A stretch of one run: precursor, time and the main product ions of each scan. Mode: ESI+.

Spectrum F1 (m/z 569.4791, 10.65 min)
[569.4796, 1000]
[567.4664, 106]
[115.9619, 65]

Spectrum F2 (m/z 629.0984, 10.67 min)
[629.1006, 1000]
[447.2935, 97]
[389.2531, 70]
[409.2747, 69]
[317.1741, 68]
[438.2920, 59]
[563.3780, 56]
[505.3386, 54]
[621.4168, 51]
[380.2483, 46]

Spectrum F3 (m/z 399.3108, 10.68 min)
[399.3094, 1000]
[115.9643, 121]
[133.9764, 77]
[116.9732, 63]
[379.3195, 52]
[397.3283, 50]

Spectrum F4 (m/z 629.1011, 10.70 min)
[629.0997, 1000]
[447.2930, 77]
[389.2524, 75]
[621.4216, 68]
[563.3798, 68]
[317.1750, 61]
[505.3372, 61]
[117.0916, 48]
[438.2899, 40]
[409.2713, 37]

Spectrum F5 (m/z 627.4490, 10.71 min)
[505.3377, 1000]
[624.0385, 972]
[447.2942, 875]
[389.2527, 716]
[563.3798, 634]
[621.4218, 553]
[409.2709, 543]
[117.0908, 529]
[467.3136, 526]
[438.2922, 475]

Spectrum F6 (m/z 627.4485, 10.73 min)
[447.2961, 1000]
[389.2524, 837]
[621.4222, 834]
[505.3371, 830]
[624.0379, 824]
[563.3832, 792]
[117.0912, 652]
[409.2686, 580]
[467.3117, 494]
[438.2914, 471]

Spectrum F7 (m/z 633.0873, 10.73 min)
[629.7682, 1000]
[629.4351, 779]
[630.1035, 405]
[249.0638, 161]
[563.3798, 149]
[174.0726, 129]
[621.4200, 128]
[247.0484, 120]
[505.3408, 118]
[629.0973, 114]

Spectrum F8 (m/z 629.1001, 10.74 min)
[629.1005, 1000]
[447.2953, 96]
[389.2545, 73]
[505.3364, 69]
[563.3781, 64]
[621.4197, 62]
[409.2702, 52]
[117.0921, 48]
[380.2476, 42]
[496.3344, 38]

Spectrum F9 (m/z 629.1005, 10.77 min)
[629.1001, 1000]
[447.2957, 110]
[505.3385, 77]
[563.3785, 76]
[389.2521, 72]
[621.4210, 61]
[438.2898, 56]
[117.0923, 49]
[380.2494, 44]
[467.3127, 43]

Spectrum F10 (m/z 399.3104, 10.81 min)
[399.3106, 1000]
[115.9628, 111]
[117.9601, 52]
[133.9766, 44]

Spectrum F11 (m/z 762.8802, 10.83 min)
[175.1342, 1000]
[117.0927, 979]
[496.3332, 969]
[679.4609, 845]
[447.2952, 831]
[467.3127, 787]
[621.4213, 666]
[438.2913, 665]
[737.5123, 632]
[505.3328, 586]

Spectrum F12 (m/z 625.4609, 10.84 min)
[622.0325, 1000]
[623.0353, 242]
[540.0079, 105]
[477.9911, 41]
[558.0189, 34]
[393.9720, 25]
[475.9960, 24]
[447.2948, 23]

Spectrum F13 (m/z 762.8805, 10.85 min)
[525.3536, 1000]
[505.3398, 858]
[438.2926, 825]
[467.3121, 724]
[117.0918, 707]
[175.1329, 681]
[447.2937, 677]
[563.3798, 663]
[496.3337, 651]
[679.4660, 643]

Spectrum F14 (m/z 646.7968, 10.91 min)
[231.9430, 1000]
[447.2967, 818]
[337.1059, 665]
[621.4233, 637]
[505.3387, 617]
[254.9589, 546]
[156.9917, 539]
[213.9330, 537]
[389.2534, 529]
[117.0922, 520]

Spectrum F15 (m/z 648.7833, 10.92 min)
[648.7816, 1000]
[337.1044, 357]
[447.2943, 138]
[621.4201, 135]
[467.3134, 128]
[231.9435, 127]
[409.2695, 121]
[505.3379, 115]
[389.2521, 113]
[254.9579, 112]

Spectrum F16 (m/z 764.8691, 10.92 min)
[764.8690, 1000]
[496.3354, 252]
[438.2895, 226]
[447.2937, 185]
[467.3116, 171]
[737.5067, 169]
[409.2712, 166]
[496.8346, 147]
[554.3762, 143]
[679.4612, 130]

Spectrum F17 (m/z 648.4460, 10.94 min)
[648.4475, 1000]
[337.1061, 155]
[447.2954, 111]
[505.3373, 93]
[231.9421, 90]
[563.3773, 80]
[117.0912, 76]
[389.2533, 75]
[467.3134, 75]
[621.4235, 65]

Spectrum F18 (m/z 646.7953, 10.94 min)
[621.4215, 1000]
[447.2976, 884]
[409.2698, 846]
[563.3784, 808]
[337.1063, 792]
[389.2555, 787]
[438.2901, 719]
[467.3097, 684]
[505.3397, 652]
[380.2490, 643]

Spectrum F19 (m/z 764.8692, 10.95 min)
[764.8688, 1000]
[438.2925, 205]
[496.3360, 171]
[409.2688, 166]
[447.2956, 166]
[467.3133, 154]
[737.5086, 152]
[380.2473, 137]
[679.4681, 131]
[505.3369, 122]

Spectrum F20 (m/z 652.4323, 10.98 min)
[649.1171, 1000]
[648.7825, 900]
[649.4504, 533]
[337.1064, 474]
[649.7845, 147]
[232.1149, 119]
[174.0728, 116]
[203.0940, 108]
[648.4487, 107]
[261.1380, 100]

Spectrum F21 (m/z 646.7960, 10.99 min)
[447.2953, 1000]
[505.3357, 835]
[563.3810, 800]
[389.2527, 749]
[621.4242, 727]
[117.0922, 705]
[409.2709, 652]
[467.3124, 629]
[438.2912, 621]
[380.2483, 616]

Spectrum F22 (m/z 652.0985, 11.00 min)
[648.7820, 1000]
[648.4474, 730]
[649.1178, 551]
[337.1069, 189]
[649.4520, 162]
[174.0734, 60]
[648.1119, 51]
[338.1102, 45]
[563.3781, 44]
[203.0941, 43]

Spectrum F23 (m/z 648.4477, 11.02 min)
[648.4482, 1000]
[621.4208, 69]
[447.2964, 69]
[505.3387, 63]
[563.3789, 61]
[409.2688, 59]
[389.2542, 58]
[337.1072, 55]
[467.3124, 55]
[438.2905, 53]

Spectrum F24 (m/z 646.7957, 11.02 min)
[447.2951, 1000]
[621.4220, 833]
[389.2522, 794]
[563.3809, 715]
[505.3367, 701]
[467.3111, 608]
[409.2721, 587]
[117.0919, 571]
[438.2916, 557]
[380.2467, 424]

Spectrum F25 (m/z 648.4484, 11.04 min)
[648.4477, 1000]
[621.4233, 73]
[447.2949, 73]
[505.3365, 69]
[389.2537, 59]
[409.2701, 57]
[563.3795, 56]
[438.2907, 55]
[467.3131, 54]
[337.1053, 51]

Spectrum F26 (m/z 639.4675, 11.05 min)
[447.2943, 1000]
[409.2679, 957]
[389.2534, 841]
[117.0919, 794]
[505.3366, 726]
[175.1337, 594]
[467.3141, 580]
[438.2919, 540]
[496.3330, 512]
[380.2469, 505]

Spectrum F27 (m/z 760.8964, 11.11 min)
[409.2707, 1000]
[467.3120, 948]
[496.3347, 839]
[447.2984, 761]
[117.0921, 741]
[438.2903, 703]
[554.3738, 683]
[380.2471, 665]
[505.3386, 625]
[175.1325, 616]

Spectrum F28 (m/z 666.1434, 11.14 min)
[663.4686, 1000]
[389.2479, 763]
[438.2907, 663]
[409.2734, 630]
[447.2918, 619]
[621.4188, 583]
[505.3409, 563]
[664.4719, 456]
[563.3752, 431]
[554.3817, 404]

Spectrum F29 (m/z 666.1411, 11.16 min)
[447.2948, 1000]
[663.4686, 991]
[563.3770, 732]
[621.4196, 693]
[117.0902, 674]
[389.2533, 642]
[505.3398, 588]
[467.3121, 582]
[438.2913, 522]
[409.2667, 503]

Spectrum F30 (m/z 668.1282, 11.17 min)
[668.1302, 1000]
[389.2527, 154]
[505.3354, 120]
[467.3107, 120]
[496.3329, 113]
[621.4285, 112]
[447.2946, 108]
[438.2896, 98]
[380.2474, 94]
[409.2692, 91]

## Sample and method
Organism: Homo sapiens
MS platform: maXis
Preparation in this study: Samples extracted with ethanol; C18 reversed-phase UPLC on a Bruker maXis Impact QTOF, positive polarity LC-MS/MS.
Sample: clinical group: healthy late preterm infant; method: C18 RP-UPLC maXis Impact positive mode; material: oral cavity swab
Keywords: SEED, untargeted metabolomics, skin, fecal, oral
